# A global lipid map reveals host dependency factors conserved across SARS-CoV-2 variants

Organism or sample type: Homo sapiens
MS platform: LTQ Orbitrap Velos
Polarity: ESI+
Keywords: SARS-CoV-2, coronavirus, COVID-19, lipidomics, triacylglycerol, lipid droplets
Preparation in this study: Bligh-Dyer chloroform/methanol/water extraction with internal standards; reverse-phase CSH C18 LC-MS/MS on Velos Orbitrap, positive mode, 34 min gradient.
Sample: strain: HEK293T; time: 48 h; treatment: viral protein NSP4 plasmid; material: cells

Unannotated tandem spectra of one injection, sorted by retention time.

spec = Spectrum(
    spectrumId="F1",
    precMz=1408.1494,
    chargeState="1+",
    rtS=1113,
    moz=[890.6635, 706.5035, 889.5343, 707.6412, 703.6244, 704.6304, 887.9064, 721.7258, 720.7722, 886.9653],
    height=[100, 89, 81, 74, 59, 55, 7, 7, 6, 4]
)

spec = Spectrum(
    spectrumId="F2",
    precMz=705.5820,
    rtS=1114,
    moz=[184.0737, 185.0774, 186.0780],
    height=[100, 27, 12]
)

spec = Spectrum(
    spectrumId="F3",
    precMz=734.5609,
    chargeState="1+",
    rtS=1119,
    moz=[184.0607, 185.0561, 186.0865],
    height=[100, 28, 12]
)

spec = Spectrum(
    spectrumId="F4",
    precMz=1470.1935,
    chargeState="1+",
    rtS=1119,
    moz=[915.6091, 916.6176, 732.5485, 733.5615, 738.5861, 739.6002, 747.5887, 746.5637, 914.2397, 720.6505, 753.8076, 1412.2451, 731.5718],
    height=[100, 97, 89, 77, 65, 55, 11, 9, 5, 4, 3, 3, 3]
)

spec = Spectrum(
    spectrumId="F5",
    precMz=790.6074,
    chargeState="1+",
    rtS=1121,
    moz=[732.6693, 184.0985, 605.6854, 649.6575, 604.5283],
    height=[100, 40, 15, 10, 5]
)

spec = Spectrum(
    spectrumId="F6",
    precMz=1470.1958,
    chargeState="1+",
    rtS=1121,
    moz=[915.5404, 732.5174, 738.6493, 746.6038, 737.7475, 752.5695, 916.4429],
    height=[100, 77, 57, 8, 6, 4, 3]
)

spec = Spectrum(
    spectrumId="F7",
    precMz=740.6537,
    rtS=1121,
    moz=[184.0738, 185.0774, 186.0782],
    height=[100, 26, 10]
)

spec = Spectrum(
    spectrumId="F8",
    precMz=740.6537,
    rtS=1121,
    moz=[184.0035, 185.0230, 722.7613, 186.0441, 599.5309],
    height=[100, 25, 17, 12, 4]
)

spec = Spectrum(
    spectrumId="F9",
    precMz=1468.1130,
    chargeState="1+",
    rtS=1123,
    moz=[184.0738, 185.0775, 186.0782, 125.0002],
    height=[100, 24, 11, 5]
)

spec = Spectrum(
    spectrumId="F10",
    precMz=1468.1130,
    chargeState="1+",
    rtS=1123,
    moz=[734.5503, 735.5749, 733.5575, 732.5928, 736.6465, 748.6738, 747.5590, 1409.0173, 917.7189, 918.6232, 749.5389, 746.4380, 916.7147],
    height=[100, 78, 69, 31, 21, 9, 9, 9, 8, 8, 6, 5, 4]
)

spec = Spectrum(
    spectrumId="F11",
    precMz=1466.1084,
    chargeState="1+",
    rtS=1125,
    moz=[733.6083, 734.6076, 732.6016, 747.5929, 746.5463, 748.6531, 1407.1299, 916.7026, 915.7479],
    height=[100, 59, 55, 11, 9, 8, 6, 5, 4]
)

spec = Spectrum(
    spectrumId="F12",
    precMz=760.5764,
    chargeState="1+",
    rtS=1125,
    moz=[184.0738, 185.0774, 577.5645, 186.0781, 701.5567, 146.9822],
    height=[100, 22, 21, 8, 8, 3]
)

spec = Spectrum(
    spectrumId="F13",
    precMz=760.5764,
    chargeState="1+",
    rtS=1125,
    moz=[701.5587, 184.0192, 185.0328, 577.5592, 186.0245],
    height=[100, 52, 13, 4, 3]
)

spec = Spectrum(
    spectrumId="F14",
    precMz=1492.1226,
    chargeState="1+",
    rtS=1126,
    moz=[759.6360, 733.5623, 732.5616, 760.6929, 758.5443, 734.5581, 773.6047, 747.6833, 774.6127, 746.6548, 1433.1122, 748.5789, 772.5934, 942.6727],
    height=[100, 89, 60, 52, 51, 41, 16, 9, 9, 8, 8, 6, 5, 4]
)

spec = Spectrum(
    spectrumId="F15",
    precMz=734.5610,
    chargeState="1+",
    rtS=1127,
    moz=[184.0921, 185.0854, 186.0999, 482.5383],
    height=[100, 31, 10, 3]
)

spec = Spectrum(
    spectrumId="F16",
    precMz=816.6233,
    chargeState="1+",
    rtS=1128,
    moz=[758.5649, 631.6388, 675.5475, 630.9105, 757.6211, 605.4739, 629.6246, 476.3411],
    height=[100, 24, 12, 8, 7, 6, 5, 4]
)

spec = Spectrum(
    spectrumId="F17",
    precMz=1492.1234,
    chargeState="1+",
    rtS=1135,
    moz=[759.6044, 733.6079, 732.6448, 758.5974, 760.6194, 734.6293, 773.6537, 774.6721, 747.6140, 1433.2037, 915.6982, 746.7789, 748.7252, 772.7223],
    height=[100, 96, 71, 65, 53, 49, 14, 13, 12, 11, 7, 6, 5, 5]
)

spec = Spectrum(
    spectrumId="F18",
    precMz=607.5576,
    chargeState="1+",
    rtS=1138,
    moz=[265.2603, 266.2682, 267.2686, 268.2423, 247.1965, 532.6085, 248.2479, 322.3206, 135.1312, 321.2689, 250.2927, 249.3032, 137.1009, 149.0936],
    height=[100, 91, 44, 27, 21, 20, 19, 17, 14, 12, 10, 9, 9, 8]
)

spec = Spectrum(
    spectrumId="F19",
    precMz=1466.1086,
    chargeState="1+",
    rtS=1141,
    moz=[733.5617, 734.5677, 732.5493, 747.5674, 746.6188, 748.5685, 916.6342, 1407.0787, 917.6542],
    height=[100, 60, 58, 10, 9, 8, 5, 5, 4]
)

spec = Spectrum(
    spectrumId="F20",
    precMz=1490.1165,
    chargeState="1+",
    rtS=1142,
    moz=[758.6300, 732.5837, 759.6318, 733.5884, 772.6509, 746.5498, 773.6794, 747.5765, 1432.1626, 942.6503, 941.8491, 1431.1407, 916.6807, 915.8727],
    height=[100, 99, 79, 67, 14, 12, 11, 10, 8, 5, 4, 4, 4, 3]
)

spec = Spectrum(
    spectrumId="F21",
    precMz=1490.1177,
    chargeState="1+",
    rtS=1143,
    moz=[758.6108, 732.5903, 772.6255, 746.5769, 731.9594, 915.5494, 757.7581, 1431.1102, 941.6818],
    height=[100, 89, 15, 14, 9, 6, 6, 6, 4]
)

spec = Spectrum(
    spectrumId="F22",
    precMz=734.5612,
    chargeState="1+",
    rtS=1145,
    moz=[184.0329, 185.0417, 186.0504],
    height=[100, 33, 12]
)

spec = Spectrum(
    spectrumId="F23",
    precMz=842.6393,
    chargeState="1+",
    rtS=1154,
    moz=[784.6850, 657.6953, 784.0529, 701.6622, 656.6603, 655.6433, 782.5239],
    height=[100, 17, 13, 9, 4, 4, 3]
)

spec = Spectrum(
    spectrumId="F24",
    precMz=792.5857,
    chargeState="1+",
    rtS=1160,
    moz=[183.9999, 185.0008, 551.3560, 733.4976, 550.3694],
    height=[100, 17, 11, 6, 5]
)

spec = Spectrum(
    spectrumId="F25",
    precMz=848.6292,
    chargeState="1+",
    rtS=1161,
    moz=[790.6260, 605.6463, 780.5491, 747.5374, 566.2125, 789.7122, 848.6333, 564.2417, 788.9241, 665.5619, 565.2821, 567.3099, 766.5037, 761.6089],
    height=[100, 36, 31, 30, 25, 21, 18, 15, 9, 6, 5, 4, 4, 4]
)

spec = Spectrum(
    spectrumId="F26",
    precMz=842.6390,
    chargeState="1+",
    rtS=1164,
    moz=[784.6459, 783.6125, 701.6265, 657.6725, 760.6431, 782.8052, 659.6696, 656.6959, 741.5650, 560.4677, 558.2106],
    height=[100, 67, 48, 41, 16, 13, 12, 8, 4, 4, 4]
)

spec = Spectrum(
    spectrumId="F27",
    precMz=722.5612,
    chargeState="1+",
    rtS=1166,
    moz=[184.0738, 185.0773, 186.0781, 722.5572],
    height=[100, 26, 10, 6]
)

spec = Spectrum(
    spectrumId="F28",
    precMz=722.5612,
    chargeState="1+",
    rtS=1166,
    moz=[184.0578, 185.0523, 186.0753, 598.5469, 705.6465],
    height=[100, 29, 10, 8, 5]
)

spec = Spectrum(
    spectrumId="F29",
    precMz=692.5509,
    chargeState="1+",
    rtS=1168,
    moz=[184.0738, 185.0775, 186.0783, 692.5555],
    height=[100, 26, 12, 6]
)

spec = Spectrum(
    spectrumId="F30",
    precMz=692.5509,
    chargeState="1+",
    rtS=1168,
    moz=[184.0352, 185.0628, 186.0617, 451.3646],
    height=[100, 28, 12, 4]
)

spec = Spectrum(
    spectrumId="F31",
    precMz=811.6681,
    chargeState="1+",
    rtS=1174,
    moz=[753.6316, 184.0645, 714.6595, 627.6360, 605.7689, 185.2026, 725.7069, 626.6389, 529.4020, 208.0279],
    height=[100, 19, 19, 7, 6, 6, 5, 4, 4, 4]
)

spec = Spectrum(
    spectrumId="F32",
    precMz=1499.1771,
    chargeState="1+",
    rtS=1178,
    moz=[746.5914, 753.6534, 767.6906, 760.5601, 752.8183, 1440.1624, 936.6716, 929.7319, 747.6290],
    height=[100, 93, 15, 14, 12, 7, 6, 4, 3]
)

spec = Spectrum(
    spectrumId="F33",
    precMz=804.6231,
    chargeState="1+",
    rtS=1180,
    moz=[184.0739, 605.5527, 619.5681, 663.5347, 460.8466, 323.9800, 109.1013, 147.0784, 432.7021, 288.3447, 694.2713],
    height=[100, 33, 14, 12, 7, 5, 5, 4, 4, 4, 4]
)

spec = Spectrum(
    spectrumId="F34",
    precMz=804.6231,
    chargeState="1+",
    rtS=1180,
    moz=[605.5430, 746.6098, 619.6560, 663.5549, 745.5808, 184.0573, 618.9781],
    height=[100, 95, 37, 26, 9, 4, 4]
)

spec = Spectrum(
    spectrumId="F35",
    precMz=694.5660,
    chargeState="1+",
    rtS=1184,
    moz=[184.0738, 185.0774, 186.0782],
    height=[100, 29, 13]
)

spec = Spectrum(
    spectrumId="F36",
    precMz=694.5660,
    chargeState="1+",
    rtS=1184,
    moz=[184.0357, 185.0347, 186.0276],
    height=[100, 32, 14]
)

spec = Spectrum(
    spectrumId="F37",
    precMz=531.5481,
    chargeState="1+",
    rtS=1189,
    moz=[271.3132, 289.3246, 259.3130],
    height=[100, 20, 13]
)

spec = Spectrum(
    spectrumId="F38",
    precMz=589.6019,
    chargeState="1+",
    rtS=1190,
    moz=[571.5622, 531.6102, 251.2708, 265.3205, 513.7010, 209.2556, 279.2835, 526.3838, 339.2896, 372.2934, 512.8412, 191.1707, 535.6483, 475.4868],
    height=[100, 91, 88, 83, 72, 26, 26, 18, 17, 17, 16, 15, 14, 12]
)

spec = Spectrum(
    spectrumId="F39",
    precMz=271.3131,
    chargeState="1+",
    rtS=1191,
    moz=[135.1710, 121.1440, 240.7402, 229.7990, 253.3130, 107.1451, 211.0098, 228.2913, 165.1071, 236.2910, 183.0912, 95.1120],
    height=[100, 77, 50, 35, 28, 27, 24, 21, 16, 10, 8, 7]
)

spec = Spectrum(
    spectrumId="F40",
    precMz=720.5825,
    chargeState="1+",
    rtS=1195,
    moz=[184.0738, 185.0773, 186.0781],
    height=[100, 26, 11]
)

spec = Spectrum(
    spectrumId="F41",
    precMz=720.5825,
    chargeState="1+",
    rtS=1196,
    moz=[184.0150, 185.0094, 186.0280],
    height=[100, 31, 12]
)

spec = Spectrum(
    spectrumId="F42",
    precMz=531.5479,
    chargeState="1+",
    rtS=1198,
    moz=[271.3130, 289.3233, 259.3140, 105.0007, 264.2701, 166.1731, 100.0014, 439.5300, 228.9543, 246.7268, 324.9738, 303.0178, 166.9550, 292.2107],
    height=[100, 23, 15, 11, 9, 6, 6, 6, 6, 6, 5, 5, 5, 5]
)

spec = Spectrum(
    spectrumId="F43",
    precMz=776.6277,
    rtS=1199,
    moz=[391.3300, 390.3088, 392.3314, 386.3464, 758.5811, 387.3220, 385.3782, 635.4875, 591.6004, 717.7020],
    height=[100, 64, 49, 41, 27, 22, 19, 8, 7, 4]
)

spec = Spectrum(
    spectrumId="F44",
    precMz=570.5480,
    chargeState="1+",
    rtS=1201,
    moz=[272.3393, 225.2228, 254.3076, 328.3843, 496.5637, 135.0569, 149.1854, 121.1323, 271.3291, 207.2353, 137.1413, 158.2036, 514.5674],
    height=[100, 39, 20, 12, 9, 9, 6, 5, 5, 4, 4, 4, 3]
)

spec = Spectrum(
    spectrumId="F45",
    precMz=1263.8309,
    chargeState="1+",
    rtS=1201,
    moz=[972.8182, 970.6535, 971.6844, 1222.1689, 952.9028, 788.8538, 809.7900, 639.3564],
    height=[100, 45, 16, 13, 7, 5, 5, 4]
)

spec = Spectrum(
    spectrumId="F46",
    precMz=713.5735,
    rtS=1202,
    moz=[572.5549, 571.5508, 570.5543, 622.5764, 561.7037],
    height=[100, 16, 11, 4, 3]
)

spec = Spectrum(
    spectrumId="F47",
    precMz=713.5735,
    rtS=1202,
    moz=[572.6403, 571.7167, 570.6550],
    height=[100, 16, 12]
)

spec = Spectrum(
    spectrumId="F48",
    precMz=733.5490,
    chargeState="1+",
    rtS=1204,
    moz=[164.0089, 570.5490, 592.5310, 120.9665, 184.0739, 690.5080, 448.2826, 145.9983, 733.5515, 401.2079, 225.2220, 419.2177, 272.2975, 610.5418],
    height=[100, 82, 75, 55, 25, 19, 8, 5, 4, 4, 4, 4, 4, 3]
)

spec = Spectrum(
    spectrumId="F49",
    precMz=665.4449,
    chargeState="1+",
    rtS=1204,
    moz=[609.6536, 647.3734, 552.4665, 604.7993, 630.7013, 608.5410, 567.7479, 244.2924, 533.6777, 607.8409, 610.5240, 535.5416, 380.4525, 426.1902],
    height=[100, 76, 46, 45, 41, 41, 34, 29, 24, 22, 16, 16, 14, 12]
)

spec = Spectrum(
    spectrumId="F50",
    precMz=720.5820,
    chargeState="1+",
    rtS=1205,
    moz=[184.0738, 185.0774, 186.0782],
    height=[100, 26, 12]
)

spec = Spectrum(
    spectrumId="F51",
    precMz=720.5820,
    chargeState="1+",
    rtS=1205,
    moz=[184.0157, 185.0360, 186.0352],
    height=[100, 29, 12]
)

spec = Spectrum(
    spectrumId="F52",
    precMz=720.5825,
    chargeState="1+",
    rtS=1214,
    moz=[184.0739, 185.0775, 186.0782],
    height=[100, 26, 11]
)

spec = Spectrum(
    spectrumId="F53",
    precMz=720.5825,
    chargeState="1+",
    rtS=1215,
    moz=[184.0756, 185.0745, 186.0597],
    height=[100, 31, 13]
)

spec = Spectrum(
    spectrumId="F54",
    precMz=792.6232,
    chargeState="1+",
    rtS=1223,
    moz=[651.5308, 734.7015, 607.6682, 733.5304, 183.9950, 605.6859, 606.6635, 774.6339, 612.7457, 749.4607],
    height=[100, 95, 59, 23, 19, 12, 11, 10, 6, 4]
)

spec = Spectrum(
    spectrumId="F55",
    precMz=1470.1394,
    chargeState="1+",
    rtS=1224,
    moz=[735.6604, 734.6381, 736.6703, 749.7266, 748.6483, 750.7258, 918.7654, 1411.1714, 917.6987],
    height=[100, 67, 56, 17, 10, 10, 8, 5, 3]
)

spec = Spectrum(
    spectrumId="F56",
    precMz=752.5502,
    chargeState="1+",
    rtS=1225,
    moz=[365.2779, 364.2693, 388.2743, 734.5671, 366.2580, 391.2628, 389.2610, 390.3122, 387.3786, 392.2548, 709.4863, 362.2852, 611.5160, 361.3399],
    height=[100, 75, 63, 60, 55, 44, 39, 30, 30, 23, 18, 13, 10, 7]
)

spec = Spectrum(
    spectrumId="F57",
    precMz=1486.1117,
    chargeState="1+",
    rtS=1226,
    moz=[1119.4741, 1118.4843, 750.5319, 1427.1493, 718.5936, 752.6427, 551.6667, 754.6636, 901.6975, 478.4104, 756.5883, 733.5476, 1236.0034, 927.7191],
    height=[100, 89, 73, 51, 49, 34, 33, 23, 21, 19, 17, 15, 14, 12]
)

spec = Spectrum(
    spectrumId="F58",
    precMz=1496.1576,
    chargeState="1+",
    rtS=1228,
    moz=[761.6130, 735.6100, 760.5761, 734.6057, 736.6057, 762.5854, 775.6638, 749.6299, 1437.1707, 748.5906, 776.6992, 774.5679, 917.6740, 944.7584],
    height=[100, 90, 63, 53, 49, 45, 19, 13, 10, 8, 8, 7, 7, 5]
)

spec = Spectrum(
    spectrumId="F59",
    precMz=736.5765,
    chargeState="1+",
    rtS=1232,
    moz=[184.0738, 185.0774, 186.0781],
    height=[100, 27, 12]
)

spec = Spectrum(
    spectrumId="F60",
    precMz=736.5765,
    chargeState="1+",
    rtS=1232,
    moz=[184.0459, 185.0449, 186.0448],
    height=[100, 30, 11]
)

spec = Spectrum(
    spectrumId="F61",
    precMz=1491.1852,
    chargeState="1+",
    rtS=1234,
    moz=[943.7124, 760.6165, 731.6189, 943.0530, 774.5715, 730.7322, 759.9584, 745.7240, 761.6155],
    height=[100, 78, 56, 15, 10, 8, 6, 4, 3]
)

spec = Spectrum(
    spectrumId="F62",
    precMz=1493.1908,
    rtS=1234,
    moz=[944.7001, 761.6792, 945.6997, 732.6576, 731.6162, 943.5938, 760.7578, 762.6735, 733.7386, 775.8237, 760.0187, 776.8228, 774.7629, 1434.2336],
    height=[100, 94, 79, 64, 53, 51, 51, 45, 24, 12, 7, 5, 5, 4]
)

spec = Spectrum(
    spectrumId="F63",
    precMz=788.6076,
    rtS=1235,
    moz=[184.0497, 185.0292, 186.1043],
    height=[100, 26, 12]
)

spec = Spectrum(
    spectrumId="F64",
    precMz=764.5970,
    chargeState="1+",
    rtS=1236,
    moz=[184.0739, 186.0784, 185.0775, 187.0819],
    height=[100, 49, 46, 11]
)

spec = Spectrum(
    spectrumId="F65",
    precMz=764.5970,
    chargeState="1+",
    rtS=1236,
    moz=[184.0345, 185.0150, 186.0426, 187.0721],
    height=[100, 36, 31, 7]
)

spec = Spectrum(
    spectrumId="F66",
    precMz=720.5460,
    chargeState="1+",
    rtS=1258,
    moz=[184.0739, 579.5273, 280.3005, 185.0771, 578.5272],
    height=[100, 25, 10, 5, 3]
)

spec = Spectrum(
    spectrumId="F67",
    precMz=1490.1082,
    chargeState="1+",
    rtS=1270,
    moz=[603.6372, 744.6030, 772.7482, 716.8331, 760.8287, 730.7145, 746.8927, 769.7628],
    height=[100, 41, 37, 32, 11, 8, 7, 5]
)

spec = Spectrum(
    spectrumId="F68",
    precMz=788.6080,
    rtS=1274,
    moz=[184.0738, 185.0774, 186.0780],
    height=[100, 20, 6]
)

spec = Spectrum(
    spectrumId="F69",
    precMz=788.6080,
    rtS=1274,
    moz=[184.0077, 185.0134, 506.2228, 185.9933, 745.5744],
    height=[100, 21, 10, 7, 4]
)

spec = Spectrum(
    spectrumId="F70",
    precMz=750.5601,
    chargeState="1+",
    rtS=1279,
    moz=[184.0738, 185.0774, 186.0783],
    height=[100, 24, 11]
)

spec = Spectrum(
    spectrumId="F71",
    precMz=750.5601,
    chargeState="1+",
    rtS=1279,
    moz=[184.0927, 707.5813, 626.7432, 185.0869, 706.6287, 625.6047, 392.3657, 364.2797, 663.6320, 387.3864, 186.1328, 732.6096, 609.7111],
    height=[100, 18, 17, 16, 13, 9, 7, 7, 6, 5, 4, 4, 3]
)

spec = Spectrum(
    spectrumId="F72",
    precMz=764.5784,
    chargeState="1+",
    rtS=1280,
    moz=[378.3607, 387.3715, 746.6690, 404.3284, 361.3400],
    height=[100, 55, 16, 13, 3]
)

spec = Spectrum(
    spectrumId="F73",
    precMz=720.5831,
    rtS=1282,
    moz=[184.0437, 185.0475, 186.0639, 479.4130, 480.3729],
    height=[100, 24, 11, 4, 4]
)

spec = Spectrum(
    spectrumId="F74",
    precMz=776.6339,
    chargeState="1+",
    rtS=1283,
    moz=[183.9935, 392.2917, 185.0229, 385.3143, 733.5380, 652.5245, 758.5827, 185.9889, 732.5398],
    height=[100, 24, 22, 10, 9, 8, 8, 7, 5]
)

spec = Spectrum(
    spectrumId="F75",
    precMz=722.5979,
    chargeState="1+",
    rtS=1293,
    moz=[184.0737, 185.0773, 186.0780],
    height=[100, 27, 11]
)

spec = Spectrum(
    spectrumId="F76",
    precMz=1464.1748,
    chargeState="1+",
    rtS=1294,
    moz=[720.6005, 744.5891, 758.6127, 734.6805, 927.7148, 1405.1433, 903.5875],
    height=[100, 71, 13, 11, 9, 6, 5]
)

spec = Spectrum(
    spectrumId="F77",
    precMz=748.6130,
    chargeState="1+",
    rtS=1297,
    moz=[184.0363, 705.4676, 185.0252, 186.0387, 607.5905, 386.2208, 625.6318, 483.3118],
    height=[100, 68, 29, 8, 7, 5, 3, 3]
)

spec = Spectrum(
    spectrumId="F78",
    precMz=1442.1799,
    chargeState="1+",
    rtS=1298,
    moz=[721.6499, 720.6786, 722.6436, 735.6544, 904.7504, 734.5728, 736.6534, 905.6953, 1383.3352, 903.8629, 1382.6526],
    height=[100, 73, 50, 17, 10, 10, 7, 7, 4, 4, 3]
)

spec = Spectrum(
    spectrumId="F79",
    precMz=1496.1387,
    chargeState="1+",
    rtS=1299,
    moz=[721.6477, 775.6483, 774.6949, 720.7294, 722.6245, 776.6826, 748.6758, 747.6723, 749.7339, 746.6994, 789.8831, 761.8039, 736.6373, 750.6611],
    height=[100, 82, 57, 52, 51, 48, 45, 35, 25, 20, 19, 18, 17, 11]
)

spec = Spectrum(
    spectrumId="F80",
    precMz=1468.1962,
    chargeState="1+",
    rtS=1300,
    moz=[747.6200, 721.6254, 746.6287, 720.6409, 748.6929, 722.6014, 761.6228, 735.7711, 760.6650, 904.6516, 762.6410, 930.6709, 719.9550, 734.6722],
    height=[100, 87, 66, 64, 61, 51, 15, 14, 11, 8, 8, 8, 8, 7]
)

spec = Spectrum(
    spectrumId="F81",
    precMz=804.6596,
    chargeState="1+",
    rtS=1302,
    moz=[761.6349, 419.4498, 619.7313, 746.6967, 663.6655, 418.4753, 605.6279, 745.6676, 420.4407, 386.2722, 786.7090, 385.4142, 387.2916, 184.1416],
    height=[100, 90, 90, 82, 67, 64, 63, 59, 48, 43, 32, 28, 21, 14]
)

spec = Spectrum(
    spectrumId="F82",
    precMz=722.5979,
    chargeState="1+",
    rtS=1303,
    moz=[184.0738, 185.0774, 186.0782],
    height=[100, 26, 11]
)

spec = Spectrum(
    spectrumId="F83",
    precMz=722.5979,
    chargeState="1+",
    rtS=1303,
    moz=[184.0608, 185.0734, 186.0761, 705.5392],
    height=[100, 35, 13, 5]
)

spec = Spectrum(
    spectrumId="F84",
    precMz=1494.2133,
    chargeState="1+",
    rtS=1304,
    moz=[747.7219, 746.7498, 748.7017, 761.7102, 760.6757, 762.6796, 930.7533, 1435.3280, 929.7576, 931.7057, 746.0627],
    height=[100, 64, 47, 17, 9, 8, 6, 6, 5, 5, 5]
)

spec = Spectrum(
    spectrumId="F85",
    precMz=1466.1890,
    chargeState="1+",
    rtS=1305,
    moz=[746.6462, 747.6536, 720.6025, 721.6389, 761.7161, 1408.2070, 734.6026, 760.6213, 735.7455, 904.7737, 930.7137, 929.7535, 903.8464],
    height=[100, 90, 83, 74, 16, 13, 12, 11, 11, 8, 8, 5, 4]
)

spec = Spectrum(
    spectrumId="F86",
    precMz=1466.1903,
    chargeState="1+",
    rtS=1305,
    moz=[746.6156, 720.5797, 760.5590, 734.5967, 745.9586, 719.7743, 929.6855, 903.5948, 1407.1580],
    height=[100, 97, 19, 15, 11, 10, 8, 7, 5]
)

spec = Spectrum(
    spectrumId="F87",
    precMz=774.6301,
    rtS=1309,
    moz=[184.0879, 185.0437, 731.5931, 186.0866],
    height=[100, 19, 11, 5]
)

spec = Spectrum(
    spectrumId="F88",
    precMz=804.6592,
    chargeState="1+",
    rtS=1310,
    moz=[390.2651, 415.2881, 786.5952, 663.5611, 292.2840, 605.5267, 619.5218],
    height=[100, 60, 12, 8, 4, 3, 3]
)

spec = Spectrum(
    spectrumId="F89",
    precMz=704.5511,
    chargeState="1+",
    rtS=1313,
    moz=[340.2933, 341.2965, 339.2902, 267.2893, 366.2666, 365.2641, 364.2606, 266.2857, 184.0743, 95.0858, 314.2776, 135.1178, 268.2924, 340.2589],
    height=[100, 67, 57, 11, 10, 10, 9, 7, 6, 5, 4, 4, 4, 4]
)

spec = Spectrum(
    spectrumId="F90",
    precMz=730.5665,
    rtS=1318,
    moz=[391.2980, 392.2997, 390.3037, 712.5411, 340.3133, 339.2911, 341.3487],
    height=[100, 60, 56, 31, 27, 16, 15]
)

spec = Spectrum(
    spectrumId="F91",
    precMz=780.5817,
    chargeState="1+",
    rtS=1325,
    moz=[393.3248, 392.3231, 388.3282, 394.3140, 721.5337, 762.6340, 389.3099, 387.3137, 639.5855, 737.5115, 761.6537, 419.3967],
    height=[100, 70, 53, 51, 40, 36, 35, 30, 23, 17, 11, 3]
)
